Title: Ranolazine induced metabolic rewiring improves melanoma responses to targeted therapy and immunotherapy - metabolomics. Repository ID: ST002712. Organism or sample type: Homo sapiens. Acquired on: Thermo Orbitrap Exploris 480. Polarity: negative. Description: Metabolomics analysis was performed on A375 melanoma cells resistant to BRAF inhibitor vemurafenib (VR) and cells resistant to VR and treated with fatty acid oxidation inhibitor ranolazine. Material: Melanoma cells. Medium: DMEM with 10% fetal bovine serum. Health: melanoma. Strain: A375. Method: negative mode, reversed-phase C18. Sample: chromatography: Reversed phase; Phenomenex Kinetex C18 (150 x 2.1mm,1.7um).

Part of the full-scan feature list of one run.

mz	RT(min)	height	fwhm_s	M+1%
194.906	0.04	2.3e5	2	-
89.024	0.05	4.6e5	3	-
145.963	0.05	1.7e5	2	-
194.906	0.06	2.4e5	4	-
94.981	0.06	1.3e5	4	-
72.009	0.07	1.4e5	4	-
121.030	0.07	2.4e5	5	-
117.019	0.07	1.2e5	2	6
161.046	0.07	1.3e5	5	-
127.001	0.08	2.5e5	2	-
157.087	0.10	1.5e5	4	-
194.906	0.10	2.0e5	2	-
117.019	0.10	1.1e5	2	-
141.017	0.11	4.8e5	2	-
89.024	0.11	4.7e5	2	-
68.014	0.11	2.7e5	2	-
115.040	0.12	2.0e5	2	-
114.020	0.12	9.7e4	3	-
127.002	0.12	2.4e5	1	-
145.963	0.13	1.8e5	4	-
94.981	0.14	1.2e5	5	-
127.001	0.14	2.5e5	4	-
87.009	0.14	2.0e5	1	5
117.929	0.14	1.2e5	6	-
157.087	0.15	1.5e5	4	-
227.399	0.15	3.6e5	1	-
74.025	0.16	3.4e5	4	-
194.906	0.16	2.1e5	9	-
145.963	0.16	1.9e5	2	-
121.030	0.18	2.3e5	3	-
87.009	0.18	2.1e5	2	-
134.895	0.18	1.8e5	5	-
96.970	0.18	1.3e5	3	-
127.040	0.18	8.3e4	7	-
145.963	0.18	1.8e5	1	-
96.960	0.18	1.1e5	6	-
117.929	0.18	1.1e5	1	-
112.986	0.19	1.2e5	1	-
68.014	0.19	2.8e5	11	-
129.092	0.20	1.3e5	14	-
227.401	0.20	6.3e4	8	-
172.994	0.20	5.6e4	18	-
94.981	0.21	1.1e5	2	-
115.040	0.21	2.3e5	5	-
117.019	0.21	1.2e5	9	-
160.977	0.21	7.5e4	18	-
121.030	0.22	2.3e5	2	-
161.046	0.22	1.3e5	6	-
217.003	0.22	7.2e5	20	-
188.972	0.22	1.2e5	11	-
74.025	0.24	3.7e5	6	-
143.108	0.24	1.9e5	6	-
89.024	0.25	4.8e5	18	-
202.987	0.25	4.2e5	24	-
98.025	0.25	3.2e5	11	-
96.970	0.26	1.4e5	6	-
112.986	0.26	1.3e5	10	-
121.030	0.26	2.4e5	3	-
115.040	0.26	2.1e5	1	-
96.960	0.26	9.3e4	5	-
94.981	0.27	1.1e5	2	-
115.040	0.28	2.1e5	1	-
188.972	0.28	1.2e5	14	-
127.001	0.29	2.4e5	2	-
145.963	0.29	1.9e5	3	-
114.020	0.29	1.0e5	15	-
96.960	0.30	8.9e4	2	-
115.040	0.31	2.0e5	2	-
121.030	0.32	2.4e5	3	-
143.108	0.32	2.0e5	2	-
87.009	0.32	2.0e5	9	-
127.001	0.33	2.7e5	9	-
115.040	0.33	2.1e5	2	-
87.045	0.33	1.3e5	11	-
194.906	0.34	1.9e5	13	-
157.087	0.34	1.7e5	11	-
161.046	0.34	1.2e5	8	-
96.970	0.34	1.2e5	3	-
145.963	0.34	1.8e5	4	-
87.009	0.36	2.0e5	5	-
115.040	0.37	2.1e5	2	-
95.025	0.37	1.3e5	30	-
74.025	0.38	3.6e5	4	-
129.056	0.38	2.0e5	6	-
97.041	0.38	2.0e5	18	-
161.046	0.38	1.2e5	8	-
117.929	0.38	1.2e5	21	-
127.040	0.38	8.6e4	9	-
74.025	0.41	3.6e5	5	-
227.399	0.41	5.3e4	12	-
236.971	0.42	3.1e5	25	-
417.322	0.42	9.4e4	2	26
115.040	0.43	2.2e5	5	-
788.545	0.43	1.2e5	2	50
775.551	0.43	6.0e4	2	73
786.529	0.43	5.8e4	2	54
747.518	0.43	4.8e5	2	45
885.550	0.43	2.8e5	2	57
87.009	0.43	2.3e5	3	-
773.534	0.43	1.1e5	2	52
766.540	0.43	8.6e4	2	50
722.514	0.43	6.5e4	2	48
764.524	0.43	5.2e4	2	48
883.534	0.43	5.1e4	2	62
742.540	0.43	5.1e4	2	59
141.017	0.44	4.6e5	2	-
113.024	0.44	8.5e4	9	-
98.025	0.45	3.3e5	8	-
220.960	0.45	1.4e5	24	-
94.981	0.46	1.1e5	16	-
87.009	0.46	1.9e5	1	-
174.955	0.47	1.1e5	23	-
176.970	0.47	6.4e4	22	-
127.001	0.48	2.6e5	3	-
145.963	0.48	1.8e5	6	-
74.025	0.48	3.5e5	3	-
112.986	0.48	1.3e5	12	-
115.040	0.50	2.1e5	2	-
127.001	0.50	2.6e5	1	-
222.956	0.50	5.6e4	24	-
155.002	0.51	1.0e5	5	-
97.041	0.51	2.3e5	8	-
143.108	0.51	2.0e5	11	-
121.030	0.52	2.7e5	9	-
78.959	0.52	3.3e5	1	-
194.906	0.52	2.5e5	3	-
96.970	0.52	2.3e5	8	-
342.044	0.52	1.4e5	3	-
216.854	0.52	1.4e5	2	-
96.960	0.53	1.0e5	4	-
280.450	0.53	5.5e5	4	-
419.988	0.53	3.3e5	1	18
504.943	0.53	2.0e5	3	-
527.971	0.53	1.4e5	2	-
598.902	0.53	9.8e4	3	-
601.009	0.53	5.7e4	3	-
280.949	0.54	4.5e5	4	51
621.929	0.54	1.0e5	3	-
622.927	0.54	7.9e4	3	-
562.906	0.54	7.5e4	3	-
439.434	0.54	5.0e4	2	-
506.055	0.54	5.6e5	2	19
596.087	0.54	2.9e5	2	33
360.971	0.54	2.9e5	3	13
175.025	0.54	1.6e5	3	-
488.045	0.54	1.5e5	2	-
240.051	0.54	1.2e5	3	-
75.009	0.55	6.7e5	3	-
68.014	0.55	3.7e5	8	-
115.040	0.55	2.9e5	5	-
113.024	0.55	2.3e5	5	-
208.974	0.55	1.9e5	3	-
289.512	0.55	1.2e5	4	-
370.003	0.55	8.0e4	4	-
561.908	0.55	7.3e4	4	-
432.971	0.55	5.1e4	4	-
296.999	0.55	5.8e5	2	-
166.975	0.55	5.4e5	1	-
183.996	0.55	3.4e5	3	-
159.528	0.55	2.0e5	4	-
85.004	0.55	1.7e5	6	-
72.009	0.55	1.6e5	31	-
418.030	0.55	1.4e5	3	-
418.955	0.55	1.2e5	4	-
331.935	0.55	7.9e4	2	-
463.015	0.55	6.6e4	2	-
406.949	0.55	6.3e4	2	-
175.999	0.55	6.3e4	3	-
300.926	0.55	5.4e4	2	-
645.024	0.55	5.4e4	2	-
353.004	0.56	1.9e5	3	-
289.445	0.56	1.7e5	5	22
143.071	0.56	1.3e5	33	-
323.029	0.56	1.2e5	4	-
216.051	0.56	1.2e5	4	-
240.977	0.56	1.1e5	4	-
307.959	0.56	1.0e5	3	-
286.915	0.56	7.1e4	2	-
334.957	0.56	6.2e4	3	-
567.053	0.56	6.1e4	3	-
215.982	0.56	5.7e4	4	-
418.463	0.56	5.7e4	1	-
289.961	0.56	5.6e4	2	-
394.908	0.56	5.2e4	2	-
322.067	0.56	5.2e4	3	-
579.898	0.56	5.1e4	3	-
289.010	0.56	4.8e5	4	-
74.025	0.56	3.5e5	4	-
115.051	0.56	3.5e5	18	-
129.056	0.56	2.4e5	11	-
285.911	0.56	2.0e5	2	-
87.045	0.56	1.7e5	12	-
628.056	0.56	1.6e5	2	30
69.009	0.56	1.6e5	25	-
129.092	0.56	1.6e5	22	-
171.139	0.56	1.5e5	22	-
268.445	0.56	1.4e5	3	-
467.044	0.56	1.3e5	2	-
573.024	0.56	1.2e5	2	-
319.007	0.56	1.2e5	2	-
